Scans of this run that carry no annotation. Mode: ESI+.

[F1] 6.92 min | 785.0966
**Top, over 70%** 184.0730
**Low, up to 10%** 125.0000, 185.0752, 577.5165, 760.5853, 761.5814, 782.5636, 783.5681

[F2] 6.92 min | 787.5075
**Top, over 70%** 184.0736
**High, 30 to 70%** 185.0758
**Mid, 10 to 30%** 785.0801
**Low, up to 10%** 86.0984, 125.0002, 184.8516, 184.9634, 504.3453, 505.3474, 522.3528, 523.3582, 604.5355

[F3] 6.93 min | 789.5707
**Top, over 70%** 184.0737
**High, 30 to 70%** 185.0768, 186.0781
**Low, up to 10%** 124.9998, 187.0802, 774.6056, 786.6001, 787.0736, 787.1094, 787.6024

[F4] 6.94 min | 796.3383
**Top, over 70%** 787.6038
**High, 30 to 70%** 786.5983, 788.6060
**Mid, 10 to 30%** 184.0732
**Low, up to 10%** 185.0758, 654.5469, 655.5532, 789.6115

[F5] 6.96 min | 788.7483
**Top, over 70%** 184.0730
**High, 30 to 70%** 185.0757
**Mid, 10 to 30%** 186.0773, 786.0782
**Low, up to 10%** 86.0971, 124.9998, 523.3561, 524.3608

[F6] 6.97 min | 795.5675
**Top, over 70%** 654.5482, 786.5980, 787.6027
**High, 30 to 70%** 795.5674
**Mid, 10 to 30%** 184.0727
**Low, up to 10%** 652.5352, 653.5441, 788.6024

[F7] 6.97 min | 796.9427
**Top, over 70%** 787.6013, 788.6046
**High, 30 to 70%** 184.0725, 655.5529, 786.6001, 789.6071
**Low, up to 10%** 185.0757, 504.3437, 613.5193, 627.5357, 653.5441, 654.5522, 737.5131, 760.5833, 790.6125

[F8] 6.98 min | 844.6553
**Top, over 70%** 786.5984
**Mid, 10 to 30%** 184.0729, 844.6508

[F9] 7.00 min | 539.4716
**Top, over 70%** 521.5136
**High, 30 to 70%** 264.2688, 265.2715
**Mid, 10 to 30%** 285.2451, 503.5010
**Low, up to 10%** 252.2677, 253.2704, 282.2799, 283.2808, 311.2587, 313.2748, 491.4983, 521.4510

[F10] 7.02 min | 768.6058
**Top, over 70%** 627.5303
**Mid, 10 to 30%** 341.3039
**Low, up to 10%** 203.1794, 267.2680, 269.2265, 330.2796, 339.2897, 361.2741, 395.3152, 482.3238, 625.5264, 628.5876, 628.6136, 628.9612, 629.1744, 629.3685, 629.5573, 766.0891

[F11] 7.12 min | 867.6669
**Top, over 70%** 627.5325, 768.5508
**High, 30 to 70%** 807.5040
**Mid, 10 to 30%** 764.4652, 867.6584
**Low, up to 10%** 341.3051, 809.5926

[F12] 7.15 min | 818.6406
**Top, over 70%** 760.5829
**Mid, 10 to 30%** 184.0734, 633.5779, 677.5485
**Low, up to 10%** 812.6151

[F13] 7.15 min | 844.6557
**Top, over 70%** 786.5999
**Mid, 10 to 30%** 184.0735, 703.5648
**Low, up to 10%** 659.5948

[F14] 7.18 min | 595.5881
**Top, over 70%** 595.5864
**Mid, 10 to 30%** 59.0621, 537.5340
**Low, up to 10%** 281.2947, 282.2781, 285.2427, 295.2239, 296.2284, 299.3036, 310.2434, 310.3096, 325.2714, 326.2781, 339.2880, 340.2927, 560.4730, 578.4851, 593.6947

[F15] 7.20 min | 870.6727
**Top, over 70%** 812.6143
**Mid, 10 to 30%** 184.0717, 870.6649

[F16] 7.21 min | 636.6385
**Top, over 70%** 537.5356
**High, 30 to 70%** 636.6394
**Mid, 10 to 30%** 282.2791
**Low, up to 10%** 100.1138, 253.2646, 254.2469, 271.2755, 281.2931, 299.3057, 309.3274, 310.3095, 327.3357

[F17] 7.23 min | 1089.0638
**Top, over 70%** 537.5363
**High, 30 to 70%** 1089.0615
**Mid, 10 to 30%** 534.5258
**Low, up to 10%** 264.2696, 282.2799, 299.3087, 552.5364

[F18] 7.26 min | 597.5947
**Top, over 70%** 562.4888
**High, 30 to 70%** 311.2565, 312.2627, 597.5911
**Mid, 10 to 30%** 325.2749, 326.2764
**Low, up to 10%** 59.0620, 264.2669, 298.2468, 299.2574, 300.2601, 337.2722, 338.2768, 339.2901, 340.2925, 534.5183, 539.5413, 580.4984

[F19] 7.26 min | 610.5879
**Top, over 70%** 575.4929
**High, 30 to 70%** 311.2572, 312.2616, 313.2647, 338.2768, 339.2822
**Mid, 10 to 30%** 337.2740, 340.2926, 341.2956, 593.5041
**Low, up to 10%** 59.0628, 264.2399, 309.2428, 310.2457, 573.4854

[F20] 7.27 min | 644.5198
**Top, over 70%** 644.5223
**High, 30 to 70%** 299.2582
**Mid, 10 to 30%** 297.2423, 609.4854, 627.4977
**Low, up to 10%** 175.1521, 293.2258, 299.2831, 309.2448, 311.2350, 313.2690, 339.2844, 375.2903, 385.2751, 387.2885, 459.2774, 609.5806, 627.5248

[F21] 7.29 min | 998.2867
**Top, over 70%** 998.2867
**Mid, 10 to 30%** 355.0687, 371.1031, 429.0897, 445.1193
**Low, up to 10%** 223.0665, 266.9960, 281.0511, 297.0797, 341.0167, 415.0329, 503.1110, 519.1508, 762.6337, 803.6327, 963.2047, 963.2327, 963.2609

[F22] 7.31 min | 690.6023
**Top, over 70%** 313.2733, 690.6042
**High, 30 to 70%** 100.1136, 327.2899, 364.2654, 378.2761, 549.4911, 549.5300, 575.4962
**Mid, 10 to 30%** 184.0742, 280.3004, 299.2570
**Low, up to 10%** 293.2888, 311.2484, 339.2869, 392.2881, 575.5223, 630.4427

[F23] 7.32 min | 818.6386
**Top, over 70%** 760.5837
**Mid, 10 to 30%** 184.0741
**Low, up to 10%** 633.5815, 677.5448, 758.4978

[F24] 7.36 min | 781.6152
**Top, over 70%** 781.6120
**Mid, 10 to 30%** 598.5488, 722.5474
**Low, up to 10%** 184.0736, 185.0773, 217.0153, 478.3210, 478.3495, 492.3370, 506.3685, 579.5350, 587.4641, 598.4993, 629.5439, 640.5400, 640.5756, 732.5467, 770.5634

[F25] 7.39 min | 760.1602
**Top, over 70%** 184.0737
**Low, up to 10%** 124.9998, 185.0774

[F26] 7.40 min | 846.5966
**Top, over 70%** 788.6155
**Mid, 10 to 30%** 184.0732
**Low, up to 10%** 705.5788

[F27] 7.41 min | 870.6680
**Top, over 70%** 812.6176
**Mid, 10 to 30%** 184.0732, 870.6682
**Low, up to 10%** 630.5543, 771.5763

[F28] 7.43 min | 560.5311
**Top, over 70%** 525.4768
**High, 30 to 70%** 314.2754
**Mid, 10 to 30%** 285.2429, 286.2441, 287.2494, 313.2735, 315.2769
**Low, up to 10%** 523.4691, 524.4733, 543.4875

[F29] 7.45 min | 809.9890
**Top, over 70%** 788.6136, 789.6199
**High, 30 to 70%** 184.0732
**Mid, 10 to 30%** 627.5328, 629.5474, 668.5692, 790.6246
**Low, up to 10%** 185.0777, 332.3033, 341.3068, 395.3165, 605.5447, 750.5740, 751.5056, 751.5314, 786.0973

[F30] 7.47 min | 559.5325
**Top, over 70%** 524.4737
**Mid, 10 to 30%** 285.2422, 286.2447, 313.2730, 314.2772
**Low, up to 10%** 542.4839

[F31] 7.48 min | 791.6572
**Top, over 70%** 184.0731
**High, 30 to 70%** 185.0760, 186.0771
**Low, up to 10%** 124.9994, 187.0796, 788.6123, 789.0865

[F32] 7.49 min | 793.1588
**Top, over 70%** 184.0728
**High, 30 to 70%** 185.0755, 186.0768, 651.5383, 652.5398
**Mid, 10 to 30%** 187.0797
**Low, up to 10%** 125.0010, 188.0804, 605.5450, 629.5616, 734.5393, 734.5539, 735.5504, 735.5938, 749.5089, 749.5487, 750.5079, 790.0908

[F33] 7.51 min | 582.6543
**Top, over 70%** 313.2741, 547.4752
**High, 30 to 70%** 311.2600
**Mid, 10 to 30%** 282.2811, 309.2426, 339.2858, 537.5336, 565.5573
**Low, up to 10%** 254.2509, 270.2461, 281.2931, 283.2245, 310.3044, 311.2837, 549.4772, 551.5270, 565.4753, 565.5801

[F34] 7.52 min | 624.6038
**Top, over 70%** 589.5095
**High, 30 to 70%** 326.2767, 339.2833
**Mid, 10 to 30%** 300.2620, 311.2556, 312.2580, 313.2640, 324.2649, 325.2729, 327.2803, 337.2728, 338.2787, 340.2921, 341.2953, 352.2944, 607.5229, 624.5995
**Low, up to 10%** 537.5323

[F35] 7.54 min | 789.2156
**Top, over 70%** 184.0727
**Mid, 10 to 30%** 185.0752
**Low, up to 10%** 86.0971, 124.9993, 524.3697, 786.0767, 787.0867

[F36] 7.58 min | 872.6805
**Top, over 70%** 814.6300
**Mid, 10 to 30%** 184.0717
**Low, up to 10%** 687.6248, 731.5944

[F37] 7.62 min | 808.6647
**Top, over 70%** 790.6521
**High, 30 to 70%** 184.0728, 628.6032
**Mid, 10 to 30%** 262.2530, 610.5909, 667.5650, 749.5026
**Low, up to 10%** 250.2502, 264.2667, 280.2614, 598.5862, 603.5270, 625.5140, 625.5638, 646.6162, 749.5630

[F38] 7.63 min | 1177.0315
**Top, over 70%** 610.5396
**High, 30 to 70%** 339.2896, 575.5027, 584.5251
**Mid, 10 to 30%** 311.2580, 313.2739, 549.4875, 593.5132, 1177.0319
**Low, up to 10%** 285.2423, 567.4972

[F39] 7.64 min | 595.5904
**Top, over 70%** 577.5098, 595.5864
**High, 30 to 70%** 340.2938, 341.2973
**Mid, 10 to 30%** 59.0624, 311.2590, 312.2640, 313.2634, 339.2886, 578.5562
**Low, up to 10%** 263.2602, 264.2651, 311.3080, 314.2842, 338.2809, 503.4639, 537.5497, 578.5835

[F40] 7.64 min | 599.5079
**Top, over 70%** 564.5063
**High, 30 to 70%** 340.2938
**Mid, 10 to 30%** 299.2580, 300.2617, 339.2900, 582.5144
**Low, up to 10%** 311.2587, 312.2611, 327.2885, 328.2927, 563.5025

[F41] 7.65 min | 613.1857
**Top, over 70%** 340.2926, 341.2954, 577.5090, 578.5117
**High, 30 to 70%** 312.2611, 313.2643, 339.2889
**Mid, 10 to 30%** 311.2573, 314.2718, 342.2970, 613.1826
**Low, up to 10%** 135.1162, 315.2795, 337.2750, 338.2796, 576.5084, 595.5179, 596.5219

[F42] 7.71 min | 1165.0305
**Top, over 70%** 610.5369
**High, 30 to 70%** 313.2717, 339.2865, 575.5026
**Mid, 10 to 30%** 311.2564, 537.4843, 566.5671, 572.5246, 584.5235, 598.5373, 1165.0319
**Low, up to 10%** 299.2592, 337.2725, 549.4830, 563.4995, 565.5669, 567.5709, 593.5114

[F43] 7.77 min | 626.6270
**Top, over 70%** 591.5221
**High, 30 to 70%** 626.6240
**Mid, 10 to 30%** 326.2774, 327.2805, 339.2885, 340.2912, 341.2954, 565.5670, 587.5462
**Low, up to 10%** 59.0626, 262.2536, 312.2612, 325.2716, 328.2919, 329.2937, 338.2781, 354.3134, 609.5526

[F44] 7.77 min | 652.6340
**Top, over 70%** 565.5654
**Mid, 10 to 30%** 310.3094, 652.6333
**Low, up to 10%** 59.0625, 281.2941, 282.2768, 299.3060, 309.3265, 327.3343

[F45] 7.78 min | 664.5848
**Top, over 70%** 565.5666
**Mid, 10 to 30%** 282.2789, 310.3105, 664.5796
**Low, up to 10%** 100.1124, 281.2952, 299.3047, 309.3262, 327.3373, 496.2668, 552.3347, 608.3914, 646.6106

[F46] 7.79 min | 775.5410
**Top, over 70%** 184.0726
**High, 30 to 70%** 195.0353
**Low, up to 10%** 116.9670, 125.0008, 185.0759, 634.5781

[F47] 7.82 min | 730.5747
**Top, over 70%** 730.5675
**Mid, 10 to 30%** 339.2878, 392.2914, 589.5521
**Low, up to 10%** 100.1126, 184.0719, 294.3136, 307.2974, 311.2573, 313.2735, 322.3456, 418.3058, 420.3229, 434.2644, 436.2819, 462.2950, 712.5684, 728.2179

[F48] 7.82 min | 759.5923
**Top, over 70%** 759.5829
**High, 30 to 70%** 195.0358
**Mid, 10 to 30%** 184.0730
**Low, up to 10%** 116.9675, 185.0762, 565.5640

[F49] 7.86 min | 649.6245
**Top, over 70%** 339.2893, 614.5231, 632.5318, 649.6332
**High, 30 to 70%** 313.2736, 314.2773, 325.2742, 326.2778, 328.2932, 340.2939
**Mid, 10 to 30%** 59.0629, 289.2536, 327.2908, 349.2737, 350.2802, 363.2887, 364.2933
**Low, up to 10%** 275.2346

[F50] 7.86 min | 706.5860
**Top, over 70%** 184.0732
**High, 30 to 70%** 100.1134, 565.5559
**Mid, 10 to 30%** 88.0766, 646.4843
**Low, up to 10%** 55.0566, 83.0869, 124.9957, 185.0717, 307.1881, 321.2149, 322.2147, 337.3105, 339.2867, 671.5709, 689.5712, 704.2600, 704.3124

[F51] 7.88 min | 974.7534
**Top, over 70%** 650.6457, 974.7436
**High, 30 to 70%** 632.6299, 916.6776
**Mid, 10 to 30%** 780.5831, 956.7273
**Low, up to 10%** 184.0756, 195.0322, 366.3705, 549.4858, 601.5157, 631.6329, 812.6691

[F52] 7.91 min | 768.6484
**Top, over 70%** 627.5309
**High, 30 to 70%** 768.6523
**Low, up to 10%** 100.1115, 184.0739, 264.2658, 265.2703, 339.2854, 341.3047

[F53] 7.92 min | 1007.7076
**Top, over 70%** 813.6827
**Mid, 10 to 30%** 184.0729, 1007.7122

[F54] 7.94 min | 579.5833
**Top, over 70%** 579.5789
**Mid, 10 to 30%** 296.2941, 309.3246, 310.3095
**Low, up to 10%** 282.2754, 295.3103, 299.3045, 313.3211, 324.3223, 327.3356, 561.5693, 577.7217

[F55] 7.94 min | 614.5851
**Top, over 70%** 579.5237
**High, 30 to 70%** 314.2768, 340.2928
**Mid, 10 to 30%** 313.2735, 315.2799, 339.2892, 341.2958
**Low, up to 10%** 577.5205, 578.5221, 597.5323

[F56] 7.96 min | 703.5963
**Top, over 70%** 184.0724
**High, 30 to 70%** 59.0628
**Low, up to 10%** 124.9969, 195.0336, 685.5464

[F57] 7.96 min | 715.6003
**Top, over 70%** 715.5900
**Mid, 10 to 30%** 340.2892, 698.5659
**Low, up to 10%** 59.0619, 121.1029, 339.2912, 341.2976, 342.3069, 367.3372, 390.2961, 392.3286, 414.3079, 415.3189, 417.3203, 628.5069, 680.5440, 680.5785, 698.5192

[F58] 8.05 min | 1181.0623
**Top, over 70%** 577.5153, 612.5550
**High, 30 to 70%** 313.2740, 551.5021, 586.5402, 1181.0640
**Mid, 10 to 30%** 339.2911, 559.5210, 595.5302
**Low, up to 10%** 311.2624, 560.5223, 569.5110, 587.5462, 602.5673, 1145.8188, 1163.8341

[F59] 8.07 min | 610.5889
**Top, over 70%** 339.2903, 575.5052
**High, 30 to 70%** 311.2581, 565.5637
**Mid, 10 to 30%** 282.2822, 310.3124, 313.2728, 593.5143, 593.5994
**Low, up to 10%** 219.2024, 237.2193, 265.2550, 270.2390, 309.3281, 337.2753, 341.3094, 577.5089, 592.5560

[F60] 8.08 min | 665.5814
**Top, over 70%** 665.5797
**High, 30 to 70%** 339.2889, 340.2926, 341.2970, 342.2990, 630.5448, 648.5532
**Mid, 10 to 30%** 364.2905, 365.2994, 566.5704
**Low, up to 10%** 271.2406, 289.2520, 291.2608, 343.3093, 363.2889, 366.3015, 627.5416, 628.5411

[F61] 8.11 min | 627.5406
**Top, over 70%** 592.5371
**High, 30 to 70%** 327.2889, 328.2924, 339.2894, 340.2929
**Low, up to 10%** 591.5352, 610.5455

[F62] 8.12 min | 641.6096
**Top, over 70%** 606.5427
**High, 30 to 70%** 340.2928, 341.2957
**Mid, 10 to 30%** 339.2891, 342.2985, 624.5540
**Low, up to 10%** 604.5367, 605.5405

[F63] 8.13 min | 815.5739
**Top, over 70%** 184.0730
**High, 30 to 70%** 195.0357
**Low, up to 10%** 116.9677, 124.9996, 185.0757, 186.0765, 797.6847, 813.0820, 815.5623

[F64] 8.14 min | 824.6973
**Top, over 70%** 683.5959
**Mid, 10 to 30%** 397.3665, 806.6847
**Low, up to 10%** 184.0729, 278.2832, 644.6307, 765.5945

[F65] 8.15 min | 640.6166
**Top, over 70%** 340.2924, 605.5378
**High, 30 to 70%** 339.2891, 341.2955
**Mid, 10 to 30%** 623.5510
**Low, up to 10%** 265.2524, 266.2558, 313.2729, 314.2770, 315.2801, 366.3077, 367.3120, 603.5356, 604.5373

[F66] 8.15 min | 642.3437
**Top, over 70%** 607.5453
**High, 30 to 70%** 340.2931, 341.2941, 342.2983
**Mid, 10 to 30%** 339.2899, 343.3023, 605.5413, 606.5457, 625.5560
**Low, up to 10%** 266.2553, 267.2623, 314.2768, 316.2886, 368.3187, 624.5552, 640.5798

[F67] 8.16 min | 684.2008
**Top, over 70%** 684.1990
**Mid, 10 to 30%** 341.0167, 355.0670, 429.0887
**Low, up to 10%** 73.0496, 147.0624, 207.0327, 221.0847, 225.0415, 266.9973, 281.0499, 295.1016, 324.9853, 339.2890, 359.0364, 400.9832, 445.1171, 489.0613

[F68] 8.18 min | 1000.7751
**Top, over 70%** 658.6480, 982.7545, 1000.7615
**Mid, 10 to 30%** 292.3004, 640.6351
**Low, up to 10%** 628.6224, 676.6544, 676.6786, 709.5988, 806.5614, 806.5922, 806.6559, 820.6854, 820.7189, 942.6847

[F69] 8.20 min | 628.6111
**Top, over 70%** 593.5402
**Mid, 10 to 30%** 262.2524, 327.2890, 328.2926, 329.2960, 339.2893, 340.2924, 341.2950
**Low, up to 10%** 280.2628, 355.3127, 591.5309, 592.5364, 610.5896, 611.5508

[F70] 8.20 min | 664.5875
**Top, over 70%** 339.2873, 365.3031, 629.5454
**Mid, 10 to 30%** 647.5571, 664.5828
**Low, up to 10%** 121.1013, 135.1165, 247.2406, 265.2522, 273.2571, 291.2681, 311.2576, 337.2733, 367.3195, 393.3353, 555.5122, 565.5643, 573.5215

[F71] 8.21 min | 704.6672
**Top, over 70%** 704.6645
**High, 30 to 70%** 184.0728
**Mid, 10 to 30%** 59.0624
**Low, up to 10%** 111.0930, 185.0730, 195.0375, 328.2912, 339.2895, 353.2996, 365.3069, 389.3016, 628.5938, 628.6212, 646.6108, 653.5472, 669.5811, 687.5737, 702.3196

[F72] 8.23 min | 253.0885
**Top, over 70%** 116.9681, 195.0359
**High, 30 to 70%** 59.0627
**Mid, 10 to 30%** 253.0905
**Low, up to 10%** 88.9368, 134.9769, 152.9875

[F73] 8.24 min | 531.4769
**Top, over 70%** 419.3482, 475.4124, 531.4841
**High, 30 to 70%** 107.0496, 149.0595, 167.0689
**Mid, 10 to 30%** 163.1112, 345.2069
**Low, up to 10%** 121.0662, 195.0349, 205.1254, 219.1796

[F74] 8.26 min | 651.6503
**Top, over 70%** 651.6501
**Mid, 10 to 30%** 59.0630, 593.5986
**Low, up to 10%** 309.3296, 310.3116, 327.2913, 327.3398, 328.2945, 341.3043, 342.3083, 616.5363, 634.5557, 649.5504, 649.5835

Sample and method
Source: Homo sapiens
Run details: method: positive mode QTOF; material: cultured liver cells; strain: Huh-7
Data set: Metabolomics Workbench ST000665 - GNPS - Nonalcoholic fatty liver disease (NAFLD) Studies
